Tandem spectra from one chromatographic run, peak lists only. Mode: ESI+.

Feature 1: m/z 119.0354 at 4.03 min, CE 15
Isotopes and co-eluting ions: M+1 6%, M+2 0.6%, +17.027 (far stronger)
102.0141 Th, 0.32
103.0551 Th, 1.00
112.1202 Th, 0.44
119.0322 Th, 0.45

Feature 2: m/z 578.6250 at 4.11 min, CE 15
129.1010 Th, 1.00
136.0618 Th, 0.38
164.1202 Th, 0.46
221.1026 Th, 0.38
425.9496 Th, 0.37
440.2307 Th, 0.41
457.2021 Th, 0.39
467.7419 Th, 0.53
489.5900 Th, 0.49
519.2589 Th, 0.46
521.2607 Th, 0.39
521.5994 Th, 0.42
564.7734 Th, 0.42
568.2530 Th, 0.43
573.2759 Th, 0.47
573.4251 Th, 0.37
573.9643 Th, 0.39
578.6311 Th, 0.43

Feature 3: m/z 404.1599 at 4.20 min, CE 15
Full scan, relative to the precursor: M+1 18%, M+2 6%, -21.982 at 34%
136.0624 Th, 0.06
148.0062 Th, 0.16
164.0020 Th, 0.28
165.0096 Th, 0.15
191.9956 Th, 0.26
192.0520 Th, 0.06
192.0573 Th, 0.14
207.0805 Th, 0.34
251.0694 Th, 0.09
301.0984 Th, 0.14
317.0920 Th, 1.00
318.0956 Th, 0.14
319.0881 Th, 0.09
404.1601 Th, 0.19

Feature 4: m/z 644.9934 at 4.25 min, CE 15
129.1034 Th, 0.61
215.0735 Th, 0.55
329.0670 Th, 0.68
434.2165 Th, 0.51
436.0450 Th, 0.56
444.0020 Th, 0.53
500.2083 Th, 0.78
519.2341 Th, 1.00
529.8762 Th, 0.64
532.8757 Th, 0.96
560.9878 Th, 0.84
584.3210 Th, 0.62
588.7271 Th, 0.86
589.7252 Th, 0.71
597.9045 Th, 0.93
601.1809 Th, 0.58
601.2419 Th, 0.51
612.5743 Th, 0.59

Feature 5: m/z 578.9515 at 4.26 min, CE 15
111.0688 Th, 0.37
120.0810 Th, 1.00
130.0512 Th, 0.60
141.0776 Th, 0.33
227.1335 Th, 0.36
239.1141 Th, 0.45
283.1376 Th, 0.33
330.1502 Th, 0.39
428.6990 Th, 0.35
435.7707 Th, 0.35
438.2412 Th, 0.41
498.1713 Th, 0.39
514.7764 Th, 0.47
516.3024 Th, 0.38
519.2623 Th, 0.41
546.7625 Th, 0.37
558.2349 Th, 0.47
559.2462 Th, 0.33

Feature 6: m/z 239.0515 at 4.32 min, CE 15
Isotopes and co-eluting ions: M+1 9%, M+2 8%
100.0221 Th, 0.29
111.0966 Th, 0.20
116.0489 Th, 0.19
121.0891 Th, 0.23
126.0320 Th, 0.30
131.0453 Th, 0.23
135.9106 Th, 0.28
141.1018 Th, 0.20
156.0097 Th, 0.49
162.0549 Th, 0.25
162.9108 Th, 0.31
171.8672 Th, 1.00
175.0046 Th, 0.29
178.0769 Th, 0.24
194.1306 Th, 0.35
197.0352 Th, 0.22
198.0637 Th, 0.19
201.9990 Th, 0.30

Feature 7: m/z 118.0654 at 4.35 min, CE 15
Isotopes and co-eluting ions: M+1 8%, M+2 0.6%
103.0545 Th, 0.41
118.0631 Th, 0.97
118.0681 Th, 1.00

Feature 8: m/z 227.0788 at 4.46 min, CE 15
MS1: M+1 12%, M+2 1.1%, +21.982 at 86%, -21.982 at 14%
110.0091 Th, 0.25
114.9178 Th, 0.25
116.0722 Th, 0.65
120.9199 Th, 0.23
130.0652 Th, 1.00
131.0735 Th, 0.89
132.9023 Th, 0.53
133.9149 Th, 0.67
145.0773 Th, 0.26
147.9157 Th, 0.32
149.9017 Th, 0.59
149.9083 Th, 0.74
150.9133 Th, 0.35
150.9182 Th, 0.24
167.8738 Th, 0.24
185.9965 Th, 0.26
186.0982 Th, 0.28
193.9089 Th, 0.43

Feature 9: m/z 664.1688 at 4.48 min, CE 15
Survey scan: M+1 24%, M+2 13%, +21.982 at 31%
131.0454 Th, 0.09
142.0869 Th, 0.09
177.0330 Th, 0.11
184.0964 Th, 0.09
231.0431 Th, 0.14
259.1116 Th, 0.10
261.1260 Th, 0.11
288.0643 Th, 0.07
293.0982 Th, 0.35
437.1506 Th, 1.00
438.1540 Th, 0.23
439.1495 Th, 0.10
535.1273 Th, 0.14
548.1832 Th, 0.06
566.1929 Th, 0.51
567.1956 Th, 0.15
568.1904 Th, 0.07
664.1694 Th, 0.36

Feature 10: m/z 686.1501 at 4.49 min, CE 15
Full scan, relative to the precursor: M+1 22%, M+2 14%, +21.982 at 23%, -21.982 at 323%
278.0734 Th, 0.10
285.0692 Th, 0.10
315.0795 Th, 0.44
333.0906 Th, 0.12
347.0814 Th, 0.15
403.0696 Th, 0.15
413.0563 Th, 0.31
429.1217 Th, 0.14
459.1328 Th, 0.59
460.1355 Th, 0.12
477.1424 Th, 0.08
557.1096 Th, 0.56
558.1100 Th, 0.12
588.1740 Th, 0.49
589.1757 Th, 0.11
590.1724 Th, 0.08
668.1381 Th, 0.13
686.1514 Th, 1.00

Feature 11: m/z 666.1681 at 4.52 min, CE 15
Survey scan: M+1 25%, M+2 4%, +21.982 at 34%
131.0453 Th, 0.11
142.0860 Th, 0.11
177.0329 Th, 0.14
184.0972 Th, 0.13
231.0446 Th, 0.09
293.0985 Th, 0.22
294.1014 Th, 0.20
295.0955 Th, 0.29
437.1507 Th, 0.34
438.1532 Th, 0.83
439.1483 Th, 1.00
440.1491 Th, 0.18
536.1306 Th, 0.11
537.1202 Th, 0.12
567.1949 Th, 0.60
568.1903 Th, 0.58
569.1943 Th, 0.10
666.1710 Th, 0.44

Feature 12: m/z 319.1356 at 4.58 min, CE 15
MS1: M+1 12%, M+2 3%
110.0287 Th, 0.53
111.0683 Th, 1.00
120.0556 Th, 0.53
123.0553 Th, 0.78
136.0627 Th, 0.72
169.0603 Th, 0.53
172.1109 Th, 0.58
176.1060 Th, 0.78
190.9897 Th, 0.52
203.1322 Th, 0.53
223.1065 Th, 0.86
226.1250 Th, 0.70
227.0852 Th, 0.59
237.1058 Th, 1.00
259.8986 Th, 0.56
283.0070 Th, 0.55
285.1573 Th, 0.55
288.8318 Th, 0.75

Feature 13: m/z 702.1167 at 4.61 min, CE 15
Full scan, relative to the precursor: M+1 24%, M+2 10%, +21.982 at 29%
193.9909 Th, 0.17
265.0872 Th, 0.21
363.0632 Th, 0.12
429.0237 Th, 0.75
431.0155 Th, 0.15
475.0895 Th, 0.10
475.1045 Th, 0.13
573.0676 Th, 0.15
575.0851 Th, 0.14
589.2309 Th, 0.14
603.2936 Th, 0.12
604.1561 Th, 0.13
630.2949 Th, 0.19
667.2919 Th, 0.11
669.7858 Th, 0.16
684.1001 Th, 0.12
702.1091 Th, 1.00
702.1255 Th, 0.99

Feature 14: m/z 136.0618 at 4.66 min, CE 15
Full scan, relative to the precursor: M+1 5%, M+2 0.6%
110.0356 Th, 0.17
119.0357 Th, 1.00
121.0930 Th, 0.18
136.0604 Th, 0.74

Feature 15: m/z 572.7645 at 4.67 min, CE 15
129.1004 Th, 0.89
130.0865 Th, 0.84
136.0634 Th, 1.00
267.0569 Th, 0.53
341.0637 Th, 0.57
441.4929 Th, 0.77
499.7063 Th, 0.71
511.4992 Th, 0.57
522.9550 Th, 0.50
543.9966 Th, 0.64
544.2649 Th, 0.60
549.1760 Th, 0.51
551.7311 Th, 0.73
555.5866 Th, 0.55
557.6347 Th, 0.62
564.2537 Th, 0.79
565.0096 Th, 0.59
566.7804 Th, 0.51

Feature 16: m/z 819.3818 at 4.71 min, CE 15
483.0614 Th, 0.10
768.7045 Th, 0.07
775.0241 Th, 0.10
785.0333 Th, 0.11
795.0312 Th, 0.12
799.7960 Th, 0.08
804.7043 Th, 0.10
804.7202 Th, 0.07
805.0283 Th, 0.12
805.0465 Th, 0.08
805.3837 Th, 0.20
809.3647 Th, 0.13
809.3873 Th, 0.09
809.7114 Th, 0.29
810.0384 Th, 0.07
813.7165 Th, 0.08
819.3742 Th, 1.00
819.3903 Th, 1.00

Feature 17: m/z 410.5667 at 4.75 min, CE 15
104.0546 Th, 0.22
118.9213 Th, 0.10
119.0356 Th, 0.14
129.1029 Th, 0.50
136.0624 Th, 1.00
136.9325 Th, 0.23
137.0665 Th, 0.09
155.0798 Th, 0.23
178.9431 Th, 0.08
199.1048 Th, 0.10
210.0323 Th, 0.12
257.1959 Th, 0.08
281.0321 Th, 0.21
323.0402 Th, 0.10
361.0084 Th, 0.13
370.2483 Th, 0.08
370.7449 Th, 0.08
379.0091 Th, 0.42

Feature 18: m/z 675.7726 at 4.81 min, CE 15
147.0923 Th, 0.38
234.9957 Th, 0.49
235.0020 Th, 0.18
432.2023 Th, 0.09
467.7143 Th, 0.22
538.1912 Th, 0.12
538.2045 Th, 0.16
538.2131 Th, 0.09
538.7015 Th, 0.25
566.7119 Th, 0.11
573.7181 Th, 1.00
574.2189 Th, 0.79
574.7203 Th, 0.35
611.2429 Th, 0.18
646.7574 Th, 0.48
647.2507 Th, 0.11
647.2672 Th, 0.19
647.7618 Th, 0.09

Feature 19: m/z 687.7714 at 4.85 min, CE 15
234.9973 Th, 0.26
385.0522 Th, 0.69
386.0537 Th, 0.20
508.7199 Th, 0.47
508.7300 Th, 0.50
509.2255 Th, 1.00
509.2356 Th, 0.46
509.7339 Th, 0.30
558.1137 Th, 0.30
558.2165 Th, 0.22
570.6866 Th, 0.18
585.2161 Th, 0.18
614.7285 Th, 0.78
615.2241 Th, 0.29
615.2358 Th, 0.30
657.7497 Th, 0.19
658.2399 Th, 0.25
687.7647 Th, 0.85

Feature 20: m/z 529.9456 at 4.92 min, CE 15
129.1046 Th, 0.55
131.0816 Th, 0.58
136.0395 Th, 0.48
167.0437 Th, 1.00
171.1184 Th, 0.55
173.0905 Th, 0.45
183.0753 Th, 0.51
236.0317 Th, 0.45
280.2901 Th, 0.45
297.8489 Th, 0.46
321.9927 Th, 0.72
361.8881 Th, 0.43
425.2399 Th, 0.82
457.9139 Th, 0.52
501.5337 Th, 0.48
508.5337 Th, 0.55
514.2411 Th, 0.65
525.7133 Th, 0.53

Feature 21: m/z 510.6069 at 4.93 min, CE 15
101.0729 Th, 0.61
115.0857 Th, 0.61
126.0585 Th, 1.00
129.1025 Th, 0.74
178.0730 Th, 0.97
187.1079 Th, 0.79
214.0515 Th, 0.66
297.0101 Th, 0.63
339.0140 Th, 0.66
350.0388 Th, 0.79
366.0348 Th, 0.66
385.0568 Th, 0.89
399.1498 Th, 0.61
402.0849 Th, 0.60
446.1729 Th, 0.68
469.7393 Th, 0.91
487.1479 Th, 0.63
501.7636 Th, 0.64

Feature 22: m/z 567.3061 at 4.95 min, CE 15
129.1051 Th, 1.00
169.0954 Th, 0.74
231.0382 Th, 0.68
267.0363 Th, 0.67
293.0963 Th, 0.67
295.0926 Th, 0.59
305.1605 Th, 0.61
322.0868 Th, 0.57
371.1210 Th, 0.64
432.7559 Th, 0.63
505.2840 Th, 0.60
510.6793 Th, 0.70
518.7932 Th, 0.58
532.7798 Th, 0.86
539.5533 Th, 0.63
558.2493 Th, 0.61
558.7639 Th, 0.83
567.3015 Th, 0.94

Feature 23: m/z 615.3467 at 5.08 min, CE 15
130.1040 Th, 0.35
240.0963 Th, 0.43
277.0935 Th, 0.36
358.1336 Th, 0.44
432.9156 Th, 0.42
489.1824 Th, 0.35
489.2694 Th, 0.46
499.2863 Th, 0.43
500.7705 Th, 0.54
573.7989 Th, 0.41
580.7565 Th, 0.37
581.3100 Th, 0.36
585.5934 Th, 0.37
599.5977 Th, 0.35
601.5922 Th, 0.39
607.7614 Th, 0.54
612.9221 Th, 0.42
615.3475 Th, 1.00

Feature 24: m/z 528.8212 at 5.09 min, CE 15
129.1044 Th, 0.69
136.0618 Th, 0.62
168.0637 Th, 0.47
226.0787 Th, 0.64
299.1513 Th, 0.56
323.1020 Th, 0.55
327.0855 Th, 0.81
349.1470 Th, 0.80
368.1303 Th, 0.54
381.6945 Th, 0.73
401.2711 Th, 0.51
417.4806 Th, 0.54
424.4985 Th, 1.00
451.4190 Th, 0.76
454.8389 Th, 0.78
506.7844 Th, 0.49
514.2573 Th, 0.47
517.2656 Th, 0.56

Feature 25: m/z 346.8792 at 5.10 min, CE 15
110.0718 Th, 0.04
123.0818 Th, 0.04
130.0502 Th, 0.09
136.0617 Th, 1.00
137.0447 Th, 0.05
204.8320 Th, 0.08
253.1312 Th, 0.05

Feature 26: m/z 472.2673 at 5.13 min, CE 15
110.0700 Th, 0.98
129.1013 Th, 0.91
217.1210 Th, 0.58
226.1494 Th, 0.52
258.8788 Th, 0.40
278.9222 Th, 0.39
304.0728 Th, 1.00
350.7283 Th, 0.45
387.1043 Th, 0.49
408.4585 Th, 0.41
414.2715 Th, 0.41
430.7210 Th, 0.44
431.2102 Th, 0.43
453.7370 Th, 0.60
454.5096 Th, 0.39
464.5446 Th, 0.51
465.7292 Th, 0.42
469.6790 Th, 0.42

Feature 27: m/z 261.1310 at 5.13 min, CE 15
120.0834 Th, 0.31
130.0499 Th, 0.24
132.1005 Th, 0.36
132.9068 Th, 0.26
133.9150 Th, 0.41
138.0337 Th, 0.42
146.0634 Th, 0.43
169.0643 Th, 0.26
169.0740 Th, 0.26
169.0861 Th, 0.24
171.1500 Th, 0.26
184.8980 Th, 0.28
191.8817 Th, 0.32
198.9281 Th, 0.30
203.0749 Th, 0.23
214.9774 Th, 0.28
235.0489 Th, 0.26
261.1288 Th, 1.00

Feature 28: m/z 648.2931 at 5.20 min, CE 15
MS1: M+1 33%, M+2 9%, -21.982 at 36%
296.1215 Th, 0.02
303.1375 Th, 0.02
303.1443 Th, 0.02
347.1668 Th, 0.05
420.1883 Th, 0.01
487.2191 Th, 0.02
487.2288 Th, 0.02
488.2229 Th, 0.01
531.2495 Th, 0.01
574.2570 Th, 0.06
586.2590 Th, 0.04
604.2672 Th, 0.22
605.2620 Th, 0.02
605.2761 Th, 0.04
606.2731 Th, 0.01
618.2775 Th, 0.02
630.2892 Th, 0.01
648.2931 Th, 1.00

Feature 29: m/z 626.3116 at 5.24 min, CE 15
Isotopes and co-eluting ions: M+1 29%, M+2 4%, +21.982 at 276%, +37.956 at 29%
143.1178 Th, 0.40
185.0897 Th, 0.36
257.1754 Th, 0.36
335.1729 Th, 0.56
383.2036 Th, 0.36
441.2520 Th, 0.36
534.7317 Th, 0.56
536.5798 Th, 0.58
550.8068 Th, 0.36
554.2014 Th, 0.41
565.7471 Th, 0.40
583.5551 Th, 0.38
585.3079 Th, 0.36
609.2553 Th, 0.52
615.6595 Th, 0.43
616.5591 Th, 0.73
620.2787 Th, 0.42
626.3106 Th, 1.00

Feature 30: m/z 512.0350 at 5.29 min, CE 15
124.0918 Th, 0.40
129.1016 Th, 0.38
136.0608 Th, 0.31
139.0880 Th, 0.34
140.0817 Th, 1.00
155.0809 Th, 0.31
167.0806 Th, 0.67
169.1329 Th, 0.40
203.1292 Th, 0.37
206.0875 Th, 0.33
257.1009 Th, 0.32
362.6992 Th, 0.39
385.0641 Th, 0.34
403.3834 Th, 0.34
411.8861 Th, 0.32
458.2590 Th, 0.33
496.2664 Th, 0.52
504.2157 Th, 0.34

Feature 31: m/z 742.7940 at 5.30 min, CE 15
677.2827 Th, 0.06
677.7504 Th, 0.07
678.2697 Th, 0.06
680.9736 Th, 0.06
685.2662 Th, 0.07
685.2839 Th, 0.15
685.7745 Th, 0.24
686.7872 Th, 0.08
689.7750 Th, 0.21
712.7737 Th, 0.06
713.7813 Th, 0.10
726.2717 Th, 0.10
729.6179 Th, 0.08
733.8016 Th, 0.08
734.2734 Th, 0.07
734.7937 Th, 0.12
742.7906 Th, 1.00
742.8032 Th, 0.46

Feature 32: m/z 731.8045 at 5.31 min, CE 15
129.1031 Th, 0.05
226.1181 Th, 0.08
359.1525 Th, 0.05
647.0995 Th, 0.05
660.3057 Th, 0.04
674.2934 Th, 0.04
674.7778 Th, 0.05
679.2740 Th, 0.06
687.2950 Th, 0.15
687.3174 Th, 0.06
687.8004 Th, 0.08
717.3059 Th, 0.06
723.2789 Th, 0.11
723.2937 Th, 0.19
723.7858 Th, 0.30
723.8041 Th, 0.07
724.2828 Th, 0.04
731.8039 Th, 1.00

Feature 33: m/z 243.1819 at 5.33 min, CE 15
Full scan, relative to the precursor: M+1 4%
102.0921 Th, 0.87
115.0550 Th, 0.72
118.0648 Th, 0.78
129.0990 Th, 0.55
137.0033 Th, 0.51
152.0656 Th, 0.48
152.9601 Th, 0.75
155.0735 Th, 0.97
170.0618 Th, 0.61
176.0382 Th, 0.48
182.1166 Th, 0.48
187.0469 Th, 0.67
198.0666 Th, 0.46
203.0813 Th, 0.63
206.8421 Th, 0.48
216.0855 Th, 1.00
218.7944 Th, 0.63
240.2101 Th, 0.55

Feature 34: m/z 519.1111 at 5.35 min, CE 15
110.0704 Th, 0.09
120.0793 Th, 0.09
129.1017 Th, 0.25
136.0615 Th, 0.22
201.0646 Th, 0.09
250.0920 Th, 0.08
304.0730 Th, 0.42
304.0815 Th, 0.13
315.0646 Th, 0.11
315.0765 Th, 0.11
317.0776 Th, 0.11
340.1234 Th, 0.09
407.9216 Th, 0.14
454.2397 Th, 0.11
475.1240 Th, 1.00
475.4644 Th, 0.09
476.1211 Th, 0.20
489.2883 Th, 0.10

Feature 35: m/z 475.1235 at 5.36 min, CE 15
120.0806 Th, 0.22
129.1013 Th, 0.16
146.1004 Th, 0.14
185.1028 Th, 0.16
209.0883 Th, 0.13
304.0711 Th, 0.20
327.1166 Th, 0.29
327.1392 Th, 0.13
328.1148 Th, 0.19
338.0952 Th, 0.13
352.1187 Th, 0.18
432.6651 Th, 0.16
433.6841 Th, 0.17
443.2321 Th, 0.14
451.2404 Th, 0.15
454.7176 Th, 0.15
456.2496 Th, 0.18
475.1228 Th, 1.00

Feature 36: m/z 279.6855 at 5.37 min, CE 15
120.0793 Th, 0.04
171.0342 Th, 0.13
172.8604 Th, 0.05
173.0509 Th, 0.08
173.0544 Th, 0.04
183.0364 Th, 0.10
183.1531 Th, 0.04
195.1550 Th, 0.07
201.0467 Th, 1.00
201.8843 Th, 0.05
202.0503 Th, 0.11
206.1477 Th, 0.05
206.1584 Th, 0.05
226.0826 Th, 0.04
235.0466 Th, 0.05

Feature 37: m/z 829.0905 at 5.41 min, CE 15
112.0752 Th, 0.04
129.1035 Th, 0.07
422.3845 Th, 0.04
483.0595 Th, 0.10
656.3488 Th, 0.06
658.8280 Th, 0.07
710.8849 Th, 0.05
721.7071 Th, 0.07
741.9075 Th, 0.05
781.0646 Th, 0.08
781.7374 Th, 0.05
795.3980 Th, 0.06
799.9488 Th, 0.06
814.3243 Th, 0.05
823.4323 Th, 0.08
823.7614 Th, 0.06
824.0985 Th, 0.05
829.0897 Th, 1.00

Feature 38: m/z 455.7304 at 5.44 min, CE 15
110.0703 Th, 1.00
120.0798 Th, 0.44
129.1036 Th, 0.83
136.0787 Th, 0.49
155.0814 Th, 0.43
167.0807 Th, 0.53
243.0866 Th, 0.56
254.1593 Th, 0.89
313.1566 Th, 0.49
341.1960 Th, 0.72
359.1326 Th, 0.48
363.6899 Th, 0.64
380.1926 Th, 0.44
392.1860 Th, 0.55
399.1991 Th, 0.52
427.7194 Th, 0.49
434.2074 Th, 0.59
455.7238 Th, 0.53

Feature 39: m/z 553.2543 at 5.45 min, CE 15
129.1039 Th, 0.58
152.9052 Th, 0.39
233.0582 Th, 0.43
284.1321 Th, 0.40
292.1318 Th, 0.41
367.1701 Th, 0.55
386.0292 Th, 0.65
407.7072 Th, 0.61
414.1655 Th, 0.43
447.2188 Th, 0.40
467.4416 Th, 0.47
470.2724 Th, 0.40
470.7312 Th, 1.00
485.0006 Th, 0.47
496.2489 Th, 0.54
509.7359 Th, 0.69
541.2337 Th, 0.41
547.2873 Th, 0.49

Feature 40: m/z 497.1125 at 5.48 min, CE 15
110.0737 Th, 0.05
119.0334 Th, 0.10
120.0806 Th, 0.07
129.1037 Th, 0.17
130.0514 Th, 0.21
136.0623 Th, 1.00
205.0986 Th, 0.06
232.0852 Th, 0.05
240.1311 Th, 0.05
261.1258 Th, 0.07
293.0985 Th, 0.07
295.0982 Th, 0.07
327.0439 Th, 0.06
348.0686 Th, 0.09
369.0319 Th, 0.05
437.1453 Th, 0.05
437.1551 Th, 0.23
474.2040 Th, 0.07

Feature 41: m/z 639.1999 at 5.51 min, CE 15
129.1042 Th, 0.81
136.0772 Th, 0.26
140.0842 Th, 0.28
393.1485 Th, 0.23
422.1971 Th, 0.23
429.1702 Th, 0.46
439.1501 Th, 0.25
482.5528 Th, 0.29
523.2073 Th, 0.23
541.2189 Th, 0.52
541.2322 Th, 1.00
541.2415 Th, 0.34
542.2255 Th, 0.30
543.2313 Th, 0.25
566.9304 Th, 0.39
577.8218 Th, 0.27
591.8091 Th, 0.26
630.8339 Th, 0.25

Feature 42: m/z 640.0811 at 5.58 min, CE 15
129.1031 Th, 1.00
200.1085 Th, 0.73
210.1223 Th, 0.55
211.1464 Th, 0.50
238.0891 Th, 0.47
265.0011 Th, 0.51
421.1522 Th, 0.72
423.2276 Th, 0.65
489.7496 Th, 0.53
508.2768 Th, 0.49
530.2664 Th, 0.49
541.2349 Th, 0.71
554.8344 Th, 0.67
570.2971 Th, 0.46
570.5901 Th, 0.54
595.8168 Th, 0.50
608.7316 Th, 0.59
615.6377 Th, 0.84

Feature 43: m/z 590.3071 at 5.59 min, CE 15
140.0711 Th, 1.00
153.0712 Th, 0.65
212.1384 Th, 0.47
305.7984 Th, 0.55
320.1297 Th, 0.57
324.0414 Th, 0.52
368.1862 Th, 0.60
375.7026 Th, 0.60
524.0555 Th, 0.65
533.8607 Th, 0.67
546.9194 Th, 0.47
548.6801 Th, 0.55
549.2850 Th, 0.63
575.3279 Th, 0.70
575.5442 Th, 0.53
576.9728 Th, 0.64
581.6211 Th, 0.88
590.3134 Th, 0.83

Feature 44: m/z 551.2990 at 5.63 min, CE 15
102.0525 Th, 0.39
104.0517 Th, 0.42
110.0717 Th, 0.36
129.1044 Th, 1.00
130.0496 Th, 0.31
173.0911 Th, 0.38
174.0575 Th, 0.31
199.1096 Th, 0.50
222.1228 Th, 0.43
303.0950 Th, 0.35
303.1037 Th, 0.40
355.1885 Th, 0.43
355.2004 Th, 0.55
364.7311 Th, 0.38
495.2285 Th, 0.32
507.7531 Th, 0.36
543.7429 Th, 0.63
551.2983 Th, 0.79

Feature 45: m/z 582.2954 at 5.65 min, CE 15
123.0621 Th, 0.51
129.1033 Th, 0.55
169.0960 Th, 0.60
185.0943 Th, 0.60
187.1097 Th, 0.86
194.0946 Th, 0.50
284.1595 Th, 0.99
284.1675 Th, 0.72
384.7036 Th, 0.57
437.2521 Th, 1.00
510.6031 Th, 0.58
518.7840 Th, 0.76
519.2842 Th, 0.78
519.7791 Th, 0.69
531.3939 Th, 0.52
546.9542 Th, 0.75
573.7681 Th, 0.67
579.6392 Th, 0.55

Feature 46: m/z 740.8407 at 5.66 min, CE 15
129.1013 Th, 0.44
329.1426 Th, 0.46
336.0943 Th, 0.43
375.2206 Th, 0.45
439.7035 Th, 0.53
506.2361 Th, 0.44
541.2515 Th, 0.46
643.8204 Th, 0.46
653.2835 Th, 0.70
670.2878 Th, 0.51
707.2545 Th, 0.56
718.8760 Th, 0.49
722.1476 Th, 0.47
724.9747 Th, 1.00
731.2872 Th, 0.47
736.7787 Th, 0.79
737.6738 Th, 0.54
740.8457 Th, 0.50

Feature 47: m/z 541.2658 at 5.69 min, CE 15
104.0557 Th, 0.39
119.0500 Th, 0.60
120.0820 Th, 0.52
129.1010 Th, 0.98
130.0496 Th, 0.37
136.0618 Th, 0.42
136.0749 Th, 0.79
155.1174 Th, 0.53
186.1232 Th, 0.40
203.1038 Th, 0.40
227.1550 Th, 0.38
259.7397 Th, 0.39
264.2112 Th, 0.39
373.1883 Th, 0.41
455.7584 Th, 0.46
515.1976 Th, 0.47
532.7579 Th, 0.58
541.2670 Th, 1.00

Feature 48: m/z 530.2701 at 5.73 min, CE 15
110.0692 Th, 0.52
129.1035 Th, 1.00
145.0982 Th, 0.47
158.0909 Th, 0.48
173.0900 Th, 0.41
208.1090 Th, 0.59
256.1319 Th, 0.74
294.1889 Th, 0.34
312.0492 Th, 0.44
315.1222 Th, 0.35
327.1636 Th, 0.60
374.1789 Th, 0.39
486.2443 Th, 0.39
492.2723 Th, 0.32
499.2606 Th, 0.56
501.2258 Th, 0.33
515.7750 Th, 0.34
522.2118 Th, 0.34

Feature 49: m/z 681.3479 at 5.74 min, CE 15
226.1180 Th, 0.68
242.0533 Th, 0.73
397.8903 Th, 0.78
458.1980 Th, 0.83
494.2215 Th, 0.80
523.2252 Th, 0.70
532.2707 Th, 0.73
599.2568 Th, 0.73
603.2334 Th, 0.68
621.3033 Th, 0.76
622.6528 Th, 0.88
638.7800 Th, 1.00
643.6583 Th, 0.68
645.5867 Th, 0.69
658.7662 Th, 0.90
673.0237 Th, 0.73
676.0100 Th, 1.00
676.9706 Th, 0.69

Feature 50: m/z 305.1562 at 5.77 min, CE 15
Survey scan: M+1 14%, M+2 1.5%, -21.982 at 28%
133.0643 Th, 0.01
133.8980 Th, 0.01
134.0739 Th, 0.01
138.0644 Th, 0.01
147.9954 Th, 0.01
196.8279 Th, 0.02
200.1186 Th, 0.02
207.8716 Th, 0.01
208.8246 Th, 0.01
208.8812 Th, 0.01
209.8734 Th, 0.03
217.9514 Th, 0.01
229.1169 Th, 0.01
232.1030 Th, 0.01
246.7536 Th, 0.01
250.1645 Th, 0.01
258.0983 Th, 0.01
305.1559 Th, 1.00

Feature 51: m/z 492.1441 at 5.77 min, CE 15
106.9862 Th, 0.21
129.1035 Th, 0.24
130.0470 Th, 0.28
130.0514 Th, 0.24
145.0619 Th, 0.30
146.0615 Th, 0.24
153.0676 Th, 0.39
162.0220 Th, 0.28
167.0532 Th, 0.27
199.0712 Th, 0.76
210.0118 Th, 1.00
231.0440 Th, 0.23
243.0438 Th, 0.59
339.0499 Th, 0.29
340.0620 Th, 0.22
439.7447 Th, 0.73
440.2378 Th, 0.23
482.7589 Th, 0.28

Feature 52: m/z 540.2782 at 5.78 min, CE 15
108.0456 Th, 0.61
110.0729 Th, 0.63
129.1036 Th, 0.53
136.0645 Th, 0.86
166.0960 Th, 0.45
216.1343 Th, 0.42
260.0826 Th, 0.43
315.1294 Th, 0.52
341.1821 Th, 1.00
361.0701 Th, 0.56
415.2510 Th, 0.46
450.8693 Th, 0.57
475.2536 Th, 0.45
502.2611 Th, 0.48
512.2850 Th, 0.52
516.8873 Th, 0.72
520.7685 Th, 0.71
523.7927 Th, 0.62

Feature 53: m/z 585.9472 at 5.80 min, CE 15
110.0730 Th, 1.00
135.0942 Th, 0.30
184.1698 Th, 0.86
209.0963 Th, 0.39
245.0102 Th, 0.29
284.1885 Th, 0.74
388.1241 Th, 0.30
435.2673 Th, 0.38
450.0120 Th, 0.30
458.2046 Th, 0.29
503.2308 Th, 0.31
505.2270 Th, 0.41
522.0826 Th, 0.43
539.7161 Th, 0.33
548.5684 Th, 0.33
578.2894 Th, 0.33
579.7932 Th, 0.44
581.7953 Th, 0.51

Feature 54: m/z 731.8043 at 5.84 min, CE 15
187.0116 Th, 0.29
512.4503 Th, 0.27
569.2128 Th, 0.26
608.2467 Th, 0.29
637.5836 Th, 0.25
638.2507 Th, 0.26
697.9745 Th, 0.25
698.7816 Th, 0.27
699.2719 Th, 0.49
704.3724 Th, 0.29
708.6614 Th, 0.35
722.7976 Th, 0.26
723.2907 Th, 0.99
723.7828 Th, 0.56
723.7924 Th, 0.28
727.8137 Th, 0.26
731.7942 Th, 0.65
731.8095 Th, 1.00

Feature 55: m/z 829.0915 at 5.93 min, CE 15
129.1022 Th, 0.08
142.9466 Th, 0.04
226.9733 Th, 0.04
483.0634 Th, 1.00
484.0609 Th, 0.09
484.0708 Th, 0.10
823.4245 Th, 0.05
829.0970 Th, 0.33

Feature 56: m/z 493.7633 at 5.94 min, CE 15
110.0706 Th, 0.17
110.0741 Th, 0.27
120.0817 Th, 0.18
129.1023 Th, 0.44
136.0615 Th, 1.00
136.0654 Th, 0.66
146.0616 Th, 0.20
159.0906 Th, 0.30
184.0737 Th, 0.23
185.0977 Th, 0.29
199.0752 Th, 0.26
293.0995 Th, 0.18
342.3201 Th, 0.17
376.2105 Th, 0.18
396.1604 Th, 0.18
430.7474 Th, 0.18
443.1979 Th, 0.22
448.7418 Th, 0.21

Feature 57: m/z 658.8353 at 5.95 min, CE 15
126.0532 Th, 0.41
129.1025 Th, 1.00
140.0686 Th, 0.72
314.1334 Th, 0.49
476.0487 Th, 0.69
493.6714 Th, 0.40
514.9946 Th, 0.40
580.2991 Th, 0.42
584.1183 Th, 0.41
597.0231 Th, 0.44
606.2781 Th, 0.47
609.3018 Th, 0.44
618.5746 Th, 0.38
628.2969 Th, 0.39
629.7933 Th, 0.54
646.2901 Th, 0.60
652.0217 Th, 0.60
658.8367 Th, 0.87

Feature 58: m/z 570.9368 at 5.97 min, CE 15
110.0718 Th, 0.77
112.0878 Th, 0.38
129.1029 Th, 0.56
171.0460 Th, 0.44
193.1088 Th, 0.38
218.0902 Th, 0.38
225.0880 Th, 0.36
348.1617 Th, 0.39
419.1658 Th, 0.35
458.2840 Th, 0.37
480.2257 Th, 0.55
489.7175 Th, 0.53
542.0044 Th, 0.34
543.2495 Th, 0.51
548.0547 Th, 0.44
564.9576 Th, 0.33
565.2580 Th, 0.47
570.9370 Th, 1.00

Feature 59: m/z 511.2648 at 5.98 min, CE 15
112.0769 Th, 0.29
120.0806 Th, 0.58
136.0606 Th, 0.30
137.0791 Th, 0.53
183.1201 Th, 0.37
194.0931 Th, 0.29
235.1266 Th, 0.35
237.1315 Th, 0.33
245.1250 Th, 0.28
285.1022 Th, 0.29
287.1486 Th, 0.44
418.7563 Th, 0.30
451.2280 Th, 0.45
465.9072 Th, 0.33
479.2512 Th, 0.63
485.5142 Th, 0.39
511.2589 Th, 1.00
511.2655 Th, 0.53

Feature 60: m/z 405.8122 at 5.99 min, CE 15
114.1053 Th, 0.24
131.0735 Th, 0.20
136.0596 Th, 1.00
137.0648 Th, 0.23
153.9838 Th, 0.52
181.0585 Th, 0.24
185.1053 Th, 0.23
211.1481 Th, 0.29
230.8494 Th, 0.29
250.0891 Th, 0.23
254.1590 Th, 0.34
258.7938 Th, 0.23
286.1009 Th, 0.29
295.1843 Th, 0.24
326.6632 Th, 0.24
333.1555 Th, 0.25
347.2070 Th, 0.20
375.0902 Th, 0.25

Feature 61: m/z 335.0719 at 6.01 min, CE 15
108.0412 Th, 0.31
110.0722 Th, 0.76
116.0689 Th, 0.54
117.0587 Th, 0.45
120.0830 Th, 0.42
146.0621 Th, 0.35
147.0982 Th, 0.29
157.0948 Th, 0.45
169.1107 Th, 0.50
174.0125 Th, 0.34
174.0200 Th, 0.28
189.8717 Th, 1.00
225.1044 Th, 0.37
231.0420 Th, 0.47
231.1479 Th, 0.33
233.0496 Th, 0.46
260.1494 Th, 0.55
273.8535 Th, 0.35

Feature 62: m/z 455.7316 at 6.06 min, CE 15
113.0711 Th, 0.58
120.0797 Th, 1.00
129.1031 Th, 0.77
136.0610 Th, 0.44
166.0946 Th, 0.44
169.1420 Th, 0.48
182.0237 Th, 0.99
189.0341 Th, 0.69
209.0897 Th, 0.62
212.1171 Th, 0.58
218.1031 Th, 0.60
225.1241 Th, 0.53
271.1149 Th, 0.82
302.1124 Th, 0.46
303.0881 Th, 0.52
321.1447 Th, 0.51
339.1037 Th, 0.52
436.6518 Th, 0.53

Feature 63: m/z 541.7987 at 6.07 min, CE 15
110.0719 Th, 0.93
129.1035 Th, 0.54
130.0494 Th, 0.83
139.0962 Th, 0.48
155.0811 Th, 1.00
167.0222 Th, 0.46
230.1409 Th, 0.48
283.1539 Th, 0.46
329.1225 Th, 0.61
338.0943 Th, 0.45
357.6958 Th, 0.47
441.2096 Th, 0.60
476.2240 Th, 0.59
488.2449 Th, 0.63
490.4826 Th, 0.93
492.1875 Th, 0.62
507.7654 Th, 0.57
527.5032 Th, 0.68

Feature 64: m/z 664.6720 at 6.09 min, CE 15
437.1514 Th, 1.00
438.1493 Th, 0.33
447.9109 Th, 0.22
540.2286 Th, 0.23
567.8887 Th, 0.27
581.2361 Th, 0.20
588.2101 Th, 0.27
601.7866 Th, 0.21
623.3349 Th, 0.21
631.2691 Th, 0.24
632.3115 Th, 0.28
634.9285 Th, 0.27
650.9743 Th, 0.20
651.9383 Th, 0.29
656.2587 Th, 0.22
659.3019 Th, 0.22
659.3333 Th, 0.27
659.8349 Th, 0.20

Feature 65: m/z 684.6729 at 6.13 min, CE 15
129.1024 Th, 0.30
208.1087 Th, 0.44
250.1192 Th, 0.35
337.2232 Th, 0.17
511.3227 Th, 0.33
546.9448 Th, 0.18
585.9862 Th, 0.18
586.3263 Th, 0.32
587.0075 Th, 0.17
633.1290 Th, 0.20
646.0067 Th, 0.52
646.0228 Th, 0.29
646.3467 Th, 0.58
646.6750 Th, 1.00
647.0059 Th, 0.17
647.0186 Th, 0.16
679.2844 Th, 0.21
684.6707 Th, 0.52

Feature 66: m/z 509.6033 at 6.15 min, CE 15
110.0719 Th, 0.72
120.0815 Th, 0.70
129.1008 Th, 0.62
129.1053 Th, 0.47
133.0643 Th, 0.43
136.0629 Th, 0.61
137.0662 Th, 0.52
209.0896 Th, 0.53
226.1549 Th, 0.43
268.0579 Th, 0.68
304.1820 Th, 0.43
310.9902 Th, 0.43
339.0155 Th, 1.00
372.1288 Th, 0.41
376.9673 Th, 0.92
394.9749 Th, 0.63
399.8355 Th, 0.49
447.7423 Th, 0.47

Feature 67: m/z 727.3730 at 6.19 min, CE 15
110.0722 Th, 0.28
169.0957 Th, 0.58
169.1023 Th, 0.34
186.1195 Th, 0.34
297.1540 Th, 0.45
328.1561 Th, 0.29
515.3637 Th, 0.37
598.8237 Th, 0.31
655.3454 Th, 0.80
655.3615 Th, 0.33
655.6745 Th, 1.00
655.6902 Th, 0.42
656.0196 Th, 0.52
693.9357 Th, 0.30
704.7359 Th, 0.32
705.3712 Th, 0.38
725.8589 Th, 0.36
727.3755 Th, 0.66

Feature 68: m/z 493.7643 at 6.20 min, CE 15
114.0390 Th, 0.46
120.0800 Th, 0.41
129.1034 Th, 0.94
136.0588 Th, 0.43
136.0635 Th, 0.73
136.9338 Th, 0.47
176.1176 Th, 0.60
195.1131 Th, 0.76
206.0939 Th, 0.38
219.8463 Th, 0.46
239.1364 Th, 0.48
266.1452 Th, 0.71
281.0391 Th, 0.53
323.0403 Th, 1.00
383.2310 Th, 0.48
422.2142 Th, 0.83
439.7365 Th, 0.40
458.2471 Th, 0.47

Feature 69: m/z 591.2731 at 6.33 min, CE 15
120.0812 Th, 1.00
121.0859 Th, 0.18
125.0698 Th, 0.15
129.1018 Th, 0.13
173.0910 Th, 0.19
177.0995 Th, 0.19
196.0737 Th, 0.22
217.0949 Th, 0.13
257.0853 Th, 0.16
352.6925 Th, 0.13
476.2009 Th, 0.14
488.2596 Th, 0.22
489.3045 Th, 0.14
518.2414 Th, 0.15
548.2389 Th, 0.14
559.7155 Th, 0.12
583.2563 Th, 0.14
591.2734 Th, 0.21

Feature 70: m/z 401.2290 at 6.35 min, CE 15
110.0727 Th, 1.00
127.9917 Th, 0.33
129.1035 Th, 0.38
130.0536 Th, 0.33
136.0458 Th, 0.45
136.0618 Th, 0.86
140.0850 Th, 0.50
140.9770 Th, 0.31
145.0661 Th, 0.58
150.0699 Th, 0.35
184.0898 Th, 0.50
184.1091 Th, 0.36
199.1191 Th, 0.39
210.0705 Th, 0.50
223.1553 Th, 0.35
241.1061 Th, 0.35
316.1513 Th, 0.33
372.0656 Th, 0.42

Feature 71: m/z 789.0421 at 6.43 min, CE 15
136.0618 Th, 0.74
137.0648 Th, 0.23
341.1290 Th, 0.16
349.0685 Th, 0.41
439.0981 Th, 0.31
441.1034 Th, 0.39
538.9341 Th, 0.20
727.3456 Th, 0.55
745.3514 Th, 0.24
746.3561 Th, 0.24
757.7333 Th, 0.16
779.0352 Th, 0.35
779.3602 Th, 0.33
779.3760 Th, 0.63
779.7053 Th, 0.27
779.7230 Th, 0.23
783.0374 Th, 0.18
789.0355 Th, 1.00

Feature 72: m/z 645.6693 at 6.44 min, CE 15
120.0823 Th, 0.65
129.1031 Th, 0.68
165.0652 Th, 0.45
242.0463 Th, 0.61
271.1565 Th, 0.76
412.7177 Th, 0.47
441.1495 Th, 0.85
512.0428 Th, 0.83
515.2482 Th, 1.00
536.7547 Th, 0.50
574.2929 Th, 0.52
583.2982 Th, 0.60
594.9440 Th, 0.51
609.6680 Th, 0.60
622.9760 Th, 0.67
634.3080 Th, 0.48
640.2821 Th, 0.48
642.7148 Th, 0.94

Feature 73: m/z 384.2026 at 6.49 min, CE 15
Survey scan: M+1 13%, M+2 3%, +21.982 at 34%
110.0715 Th, 0.69
113.1101 Th, 0.63
130.0968 Th, 0.43
130.1042 Th, 0.62
152.0858 Th, 0.43
156.0777 Th, 0.45
176.0800 Th, 0.49
184.1235 Th, 0.75
195.1354 Th, 0.45
205.8253 Th, 0.55
217.1454 Th, 0.46
223.9629 Th, 0.60
253.1695 Th, 0.98
264.1228 Th, 1.00
298.1464 Th, 0.43
310.8919 Th, 0.52
374.7288 Th, 0.45
384.2034 Th, 0.85

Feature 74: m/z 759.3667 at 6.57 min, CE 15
110.0723 Th, 0.57
129.1039 Th, 0.65
173.0912 Th, 0.67
283.1362 Th, 0.63
385.0513 Th, 0.64
400.1939 Th, 0.58
455.2315 Th, 0.68
646.3230 Th, 1.00
649.6169 Th, 0.77
655.0626 Th, 0.61
657.3438 Th, 0.74
706.8712 Th, 0.79
714.9464 Th, 0.63
723.1294 Th, 0.62
732.6589 Th, 0.59
734.0253 Th, 0.61
746.3137 Th, 0.61
747.2864 Th, 0.90

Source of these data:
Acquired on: Waters SYNAPT G2-S
